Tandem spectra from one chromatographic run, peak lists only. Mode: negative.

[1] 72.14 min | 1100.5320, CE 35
1000.326=100,1040.517=76

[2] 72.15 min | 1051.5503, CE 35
439.508=8,441.440=7,537.404=6,635.558=47,663.534=7,707.342=37,717.455=21,725.505=13,
863.567=32,905.565=14,925.571=8,951.577=26,1033.447=100

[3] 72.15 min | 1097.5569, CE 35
803.570=100,863.822=59,1060.382=46,1081.782=30

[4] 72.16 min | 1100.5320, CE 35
805.673=100,942.761=64,1001.583=47,1037.430=95

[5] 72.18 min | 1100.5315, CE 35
974.393=71,1000.783=100,1010.756=25,1024.631=15,1040.336=17,1058.365=48,1061.763=80

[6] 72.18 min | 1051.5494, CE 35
439.474=6,441.459=7,537.379=5,635.539=47,663.558=7,707.447=37,717.555=23,725.436=14,
863.533=38,905.638=9,925.571=8,951.688=23,1033.498=100

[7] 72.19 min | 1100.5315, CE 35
997.682=47,1000.971=100,1001.584=27,1025.217=39,1059.592=77

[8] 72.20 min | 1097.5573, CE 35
661.977=12,803.598=16,821.388=36,999.608=100,1040.762=71

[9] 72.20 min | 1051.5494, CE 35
635.430=58,636.481=45,663.520=7,707.354=41,708.368=29,717.443=30,718.462=26,725.462=13,
726.532=18,863.534=34,864.507=34,905.476=9,906.543=14,926.433=8,951.433=21,952.586=35,
1033.477=73,1034.510=100

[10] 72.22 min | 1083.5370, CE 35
605.523=25,759.666=33,1041.656=20,1062.622=100

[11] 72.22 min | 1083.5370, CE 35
304.586=18,733.633=34,983.517=18,984.396=100

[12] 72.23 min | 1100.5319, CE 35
805.373=26,1001.694=22,1037.580=100,1041.743=24,1056.870=10,1062.563=50

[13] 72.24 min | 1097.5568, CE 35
559.006=10,773.709=42,803.922=22,824.523=9,890.365=36,915.627=100,953.369=18,973.669=15,
1009.849=20,1039.745=56

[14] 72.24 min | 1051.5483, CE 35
635.494=43,636.525=41,664.581=6,707.369=20,708.399=30,717.529=21,718.589=23,725.507=10,
726.566=12,863.524=17,864.426=37,906.536=12,925.569=10,926.552=9,951.639=11,952.749=24,
1033.487=67,1034.475=100

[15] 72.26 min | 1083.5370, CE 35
817.397=27,855.531=20,921.136=13,925.910=12,941.777=60,969.399=20,984.038=100,985.702=11,
1021.408=14,1023.652=31,1065.216=29

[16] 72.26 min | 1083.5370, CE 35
651.436=34,788.500=48,970.696=12,983.967=15,984.743=100,1042.393=37,1066.435=13

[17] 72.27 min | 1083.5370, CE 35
623.853=36,656.087=64,759.609=56,985.098=28,985.739=68,986.395=100,995.174=26,1058.698=72,
1066.637=74

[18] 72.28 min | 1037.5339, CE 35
457.559=16,563.582=5,571.170=5,583.539=18,651.468=20,697.552=5,703.549=29,721.439=5,
723.365=7,740.966=5,741.582=62,849.516=34,873.577=4,891.362=11,911.698=12,937.560=100,
995.563=18,1019.464=74

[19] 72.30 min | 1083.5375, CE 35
723.206=40,895.879=50,941.388=45,983.733=50,1062.634=57,1068.572=100

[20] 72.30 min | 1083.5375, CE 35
750.574=88,860.651=68,904.643=100,944.846=76,958.771=57,969.610=53,980.537=88,984.431=86

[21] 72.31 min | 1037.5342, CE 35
457.461=22,551.590=5,563.499=11,571.328=8,583.634=8,651.451=15,697.406=5,703.469=28,
721.338=7,741.452=58,759.478=7,849.581=39,873.695=5,891.716=7,911.462=20,937.623=100,
995.364=7,1019.482=62

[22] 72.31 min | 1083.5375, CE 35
584.561=16,734.428=67,824.221=38,960.424=17,985.392=47,995.901=72,1040.657=90,1041.999=100

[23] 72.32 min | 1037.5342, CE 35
457.480=21,651.517=20,652.397=8,703.505=24,704.530=8,741.410=73,742.371=37,849.487=42,
850.570=19,891.574=9,892.550=11,911.489=14,912.620=17,937.525=92,938.599=100,995.653=12,
1019.438=65,1020.556=69

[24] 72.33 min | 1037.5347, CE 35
457.506=9,563.466=5,583.509=19,651.582=12,697.487=5,703.558=19,723.290=6,741.555=60,
849.514=20,891.582=10,911.642=11,937.560=100,995.601=8,1019.566=88

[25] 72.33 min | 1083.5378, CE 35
565.726=21,653.624=7,666.699=11,699.488=10,734.061=67,874.448=42,925.551=9,941.827=19,
955.245=100,959.838=14,986.855=10,995.764=19,1012.510=31,1025.759=45

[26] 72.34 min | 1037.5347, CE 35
457.467=20,458.505=11,583.408=16,651.441=24,652.617=10,703.457=28,704.435=11,721.632=10,
723.131=15,741.451=79,742.474=40,849.488=50,850.623=20,891.656=21,937.505=100,938.568=70,
1019.473=84,1020.532=48

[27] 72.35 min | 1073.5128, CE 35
1014.265=18,1037.393=92,1038.618=100

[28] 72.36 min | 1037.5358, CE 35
457.511=18,583.464=19,651.548=33,652.459=13,703.458=27,704.749=11,741.500=68,742.474=35,
849.485=29,850.447=19,892.649=9,911.501=14,912.476=16,937.533=89,938.580=83,995.573=12,
1019.470=100,1020.617=48

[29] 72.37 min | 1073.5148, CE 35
1029.552=100

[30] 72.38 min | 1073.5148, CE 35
793.118=100

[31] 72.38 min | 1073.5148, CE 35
705.160=5,779.493=100,797.542=12,976.852=6,1012.192=10

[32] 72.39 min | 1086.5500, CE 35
313.702=5,716.462=7,787.470=6,874.913=7,908.583=4,960.539=9,972.448=9,986.348=100,
996.559=13,1068.117=5

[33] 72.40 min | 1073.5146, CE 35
804.455=58,926.689=100,929.477=13,985.494=40,1055.923=18

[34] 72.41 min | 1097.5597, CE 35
874.481=15,913.437=19,933.744=6,997.154=6,1037.460=100,1038.345=28,1039.562=84,1059.399=8,
1061.528=35,1064.001=7

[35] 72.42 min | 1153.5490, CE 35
568.564=33,762.148=29,1053.567=58,1068.479=100,1069.189=37,1091.066=45,1092.732=63,1107.113=59,
1111.676=17,1134.646=92,1135.402=74

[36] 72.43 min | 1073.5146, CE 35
779.370=100,865.553=18,911.357=23,923.481=18,929.500=61,930.108=13,949.545=32,1057.402=15

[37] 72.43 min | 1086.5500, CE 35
501.940=8,652.610=4,874.566=13,956.380=5,986.572=100,995.394=24,996.555=38,1027.578=5,
1044.751=17

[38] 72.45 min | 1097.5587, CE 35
513.149=4,725.449=4,801.429=13,849.570=9,913.542=20,915.341=29,957.493=7,1019.557=5,
1023.747=12,1037.716=94,1038.514=13,1039.731=100,1059.464=38,1060.473=15,1061.570=37

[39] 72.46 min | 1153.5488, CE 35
957.770=35,1090.491=88,1095.393=100,1135.249=52

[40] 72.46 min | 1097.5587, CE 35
802.322=13,867.519=11,914.578=19,916.921=6,1038.503=100,1040.776=6,1052.494=5,1056.706=12,
1060.409=30,1062.605=19

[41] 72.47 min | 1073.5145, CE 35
721.531=4,744.115=13,779.445=100,929.410=50,975.681=18,1007.644=6,1015.085=13,1016.380=4,
1038.078=7

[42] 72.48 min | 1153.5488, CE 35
341.047=44,891.542=32,1037.592=34,1091.964=27,1096.734=60,1108.479=100

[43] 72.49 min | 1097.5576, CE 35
633.622=10,749.909=5,913.227=5,913.838=8,915.515=23,941.833=5,997.515=8,1019.525=6,
1023.463=4,1037.646=100,1038.443=9,1039.626=87,1059.367=58,1061.591=30,1075.815=5

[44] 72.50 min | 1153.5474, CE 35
653.429=27,826.660=59,858.793=15,957.698=16,973.512=41,1037.719=22,1050.688=47,1052.589=80,
1068.400=100,1073.626=28,1090.851=24,1095.955=23,1107.506=100,1109.650=65,1117.563=55

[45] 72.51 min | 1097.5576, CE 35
756.766=8,912.570=6,914.582=5,916.617=11,954.972=7,958.498=16,998.765=8,1022.209=5,
1024.865=21,1038.580=100,1039.617=21,1040.757=11,1060.556=40,1062.279=10,1064.321=7,1068.275=13,
1079.633=13

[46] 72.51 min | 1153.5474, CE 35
882.441=16,1038.651=8,1039.690=11,1050.447=26,1051.739=6,1053.155=28,1081.620=17,1082.551=8,
1086.018=21,1091.432=100,1094.423=37,1109.679=40,1110.732=6

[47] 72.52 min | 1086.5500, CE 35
760.528=6,790.500=4,847.167=5,956.258=11,956.889=7,986.580=19,995.590=22,996.542=100,
1026.208=4,1040.364=18,1042.770=5,1044.427=14

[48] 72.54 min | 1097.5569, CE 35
763.689=4,889.162=7,913.582=6,914.483=5,941.328=25,1014.697=6,1024.655=27,1038.491=100,
1039.759=22,1040.848=16,1056.790=10,1059.525=6,1060.508=13,1061.557=13,1062.630=6

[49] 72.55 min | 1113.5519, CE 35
727.159=7,845.656=7,929.621=10,967.466=8,987.054=7,994.175=17,1014.011=8,1035.384=7,
1037.630=70,1039.609=12,1053.550=100,1077.627=14,1095.078=6

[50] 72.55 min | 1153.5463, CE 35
953.599=80,968.548=100,1068.742=99,1069.513=23,1096.200=15

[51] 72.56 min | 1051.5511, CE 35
439.445=11,441.487=5,537.536=4,565.342=10,567.506=8,635.555=56,663.544=6,707.400=61,
717.407=10,725.522=29,863.418=22,887.469=5,905.492=21,925.360=4,951.626=34,1009.479=5,
1033.422=100

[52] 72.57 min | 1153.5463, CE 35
982.535=29,1067.559=29,1092.524=32,1093.432=77,1097.522=100

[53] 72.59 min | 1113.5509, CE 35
564.493=8,736.480=15,811.297=27,881.609=7,882.743=18,923.698=8,979.295=15,998.132=5,
1007.355=13,1013.769=18,1037.499=71,1039.454=5,1052.276=4,1053.469=100,1070.909=28,1075.348=12,
1077.468=6,1095.368=4

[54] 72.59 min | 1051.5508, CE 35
439.449=7,441.421=10,537.502=10,565.539=8,567.517=7,635.552=70,663.395=6,707.398=58,
717.516=21,725.451=20,863.439=18,905.598=18,925.670=16,951.602=44,1033.580=100

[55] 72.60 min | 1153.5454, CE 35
993.099=91,1006.898=46,1069.792=71,1095.491=67,1097.793=68,1119.201=100

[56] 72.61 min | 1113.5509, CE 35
580.476=8,757.765=5,818.506=10,832.600=11,1035.113=9,1038.040=77,1038.779=25,1051.642=39,
1053.373=8,1054.526=100,1076.925=8,1078.239=18,1079.862=9,1096.655=9

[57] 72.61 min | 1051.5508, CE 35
537.518=7,565.360=7,635.488=44,636.460=36,663.388=8,707.354=44,708.394=16,717.437=12,
718.541=7,725.495=14,863.565=25,864.530=14,905.683=20,906.641=7,951.609=28,952.578=18,
1033.422=100,1034.641=75

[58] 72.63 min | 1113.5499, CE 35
450.069=4,708.510=11,755.636=12,919.389=4,928.132=11,1007.188=12,1009.788=9,1021.552=9,
1023.554=11,1035.063=5,1037.535=91,1039.637=73,1053.479=100,1071.487=7,1075.616=5,1077.505=17

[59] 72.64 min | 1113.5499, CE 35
793.571=6,795.445=5,838.550=6,906.810=6,968.760=5,1009.350=5,1013.739=9,1033.660=9,
1035.374=6,1038.527=71,1039.271=12,1040.449=18,1044.244=8,1053.570=100,1054.786=8,1070.601=6,
1078.512=37

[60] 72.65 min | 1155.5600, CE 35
1007.497=100,1063.756=63,1069.502=77,1081.240=23,1095.529=94,1108.685=63,1119.993=40

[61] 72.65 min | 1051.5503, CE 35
537.564=5,565.581=7,635.524=68,707.412=53,717.515=10,725.569=6,743.744=4,863.491=29,
905.574=14,925.747=9,951.681=35,1009.690=5,1033.451=100

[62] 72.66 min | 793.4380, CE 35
351.875=7,435.299=13,448.222=7,455.480=42,463.254=6,483.302=10,505.507=7,523.333=21,
551.507=15,613.485=100,631.652=9,633.617=7,634.490=11,731.384=10,732.251=7,746.990=8,
772.397=7,774.359=20

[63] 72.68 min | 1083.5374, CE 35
651.709=15,741.347=100,776.697=29,895.539=100,921.842=15,937.536=20,939.611=16,942.022=30,
957.811=38,969.632=55,983.851=66,1020.611=31,1023.649=43,1039.256=28,1045.380=15,1063.600=27,
1065.146=59

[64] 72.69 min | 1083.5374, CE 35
488.404=47,651.436=93,652.579=19,741.807=22,771.101=32,941.711=76,970.636=24,984.555=31,
1024.704=53,1048.707=67,1066.661=100

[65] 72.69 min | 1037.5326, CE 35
437.529=5,457.482=18,571.521=6,583.451=10,651.574=19,679.537=7,697.565=5,703.458=22,
721.458=5,723.176=8,741.549=56,849.480=44,891.193=5,911.671=8,937.612=100,995.438=9,
1019.524=90

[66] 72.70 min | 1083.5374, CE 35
312.194=44,584.068=7,653.558=25,681.658=14,886.776=25,921.716=11,930.196=44,955.792=28,
958.430=11,969.420=19,971.882=30,978.503=16,984.039=20,984.894=8,986.619=11,995.373=100,
995.991=56,1027.661=8

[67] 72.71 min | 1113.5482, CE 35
788.352=32,827.485=43,865.610=8,932.694=35,939.539=12,975.543=26,1038.756=21,1040.628=15,
1048.327=22,1051.553=16,1053.772=100,1054.463=72,1070.010=17,1071.690=14,1078.559=24

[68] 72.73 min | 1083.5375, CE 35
498.427=7,499.293=17,542.149=42,651.560=52,681.638=7,714.234=7,741.627=22,879.564=25,
925.761=10,941.751=28,948.850=100,969.693=28,983.281=8,985.284=13,1011.496=20,1023.704=10,
1039.849=19,1065.623=35

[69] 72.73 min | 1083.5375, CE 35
652.448=100,742.172=51,898.669=68,921.716=35,942.828=16,958.812=28,970.775=55,983.316=92,
985.530=27,1004.952=16,1065.067=14,1066.328=97

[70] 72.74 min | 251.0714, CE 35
114.129=7,163.132=5,173.998=9,193.188=12,195.131=5,206.106=8,207.053=100,208.112=61,
209.246=6,214.802=12,222.036=51,223.078=92,224.106=8,233.152=25

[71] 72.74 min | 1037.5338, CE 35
435.324=4,457.515=7,563.342=8,565.468=4,583.418=4,651.427=10,697.491=4,703.402=21,
723.244=8,741.559=46,747.317=4,849.422=33,873.559=6,891.487=12,911.566=7,937.550=100,
1019.580=74

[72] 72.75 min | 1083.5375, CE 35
458.665=12,620.787=28,702.899=13,743.799=22,904.839=22,941.889=8,985.402=51,991.935=8,
995.713=100,1007.310=11,1041.491=20,1066.139=35,1067.504=16

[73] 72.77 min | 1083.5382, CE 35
371.292=12,599.559=13,651.606=14,733.631=10,741.491=10,775.297=8,794.460=7,895.574=17,
939.527=16,969.489=15,981.638=7,983.565=100,996.335=12,1039.847=7,1053.704=14,1060.164=10,
1062.360=11,1064.351=10

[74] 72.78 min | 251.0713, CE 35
144.856=4,150.003=6,160.889=5,166.983=5,179.199=12,180.028=9,193.182=13,194.005=5,
195.025=6,205.986=20,207.047=100,208.189=70,209.125=31,221.017=10,222.064=65,223.143=82,
224.069=22,235.012=10

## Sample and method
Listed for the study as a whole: food metagenome, blank sample
MS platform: LTQ-FT (Thermo Fisher Scientific)
Sample: food: Tofu; organism: food metagenome
Title: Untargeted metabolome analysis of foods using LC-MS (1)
